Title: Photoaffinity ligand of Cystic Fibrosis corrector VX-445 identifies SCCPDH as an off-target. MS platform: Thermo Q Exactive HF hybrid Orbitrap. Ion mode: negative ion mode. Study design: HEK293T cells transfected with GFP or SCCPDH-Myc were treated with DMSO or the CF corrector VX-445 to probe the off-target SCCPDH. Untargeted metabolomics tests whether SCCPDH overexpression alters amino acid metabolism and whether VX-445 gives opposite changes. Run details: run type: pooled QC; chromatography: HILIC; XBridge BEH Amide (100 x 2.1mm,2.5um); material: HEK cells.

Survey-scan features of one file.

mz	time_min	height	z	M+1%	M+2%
134.894	4.42	1.9e5	-	-	-
208.934	4.42	1.5e5	-	-	-
100.933	4.42	4.6e4	-	-	-
180.859	4.42	3.5e4	-	-	-
367.003	4.42	3.5e4	-	-	-
177.859	4.42	3.1e4	-	-	-
160.834	4.42	2.8e4	-	-	-
217.083	4.42	2.7e4	-	-	-
145.014	4.42	2.6e4	-	-	-
265.851	4.42	2.5e4	-	-	-
524.300	4.42	7.6e4	1	35	-
142.972	4.42	3.0e4	-	-	-
335.797	4.42	2.9e4	-	-	-
117.019	4.42	2.9e4	-	-	-
162.876	4.42	2.5e4	-	-	-
209.934	4.42	2.4e4	-	-	-
172.957	4.43	5.1e4	-	-	-
174.953	4.43	3.5e4	-	-	-
333.800	4.43	2.8e4	-	-	-
236.929	4.43	2.8e4	-	-	-
288.908	4.43	2.4e4	-	-	-
210.932	4.43	4.8e4	-	-	-
363.029	4.43	2.9e4	-	-	-
283.817	4.43	2.5e4	-	-	-
213.879	4.43	2.4e4	-	-	-
174.839	4.44	5.4e4	-	-	-
154.868	4.44	4.0e4	-	-	-
171.845	4.44	3.5e4	-	-	-
157.862	4.44	3.1e4	-	-	-
152.871	4.44	2.7e4	-	-	-
170.833	4.44	1.3e5	-	-	-
317.830	4.44	4.6e4	-	-	-
519.026	4.44	2.3e4	-	-	-
297.823	4.44	2.3e4	-	-	-
222.983	4.44	2.3e4	-	-	-
160.838	4.45	8.7e4	-	-	-
174.828	4.45	3.3e4	-	-	-
164.831	4.45	2.6e4	-	-	-
565.012	4.45	2.5e4	-	-	-
129.019	4.45	8.6e4	-	-	-
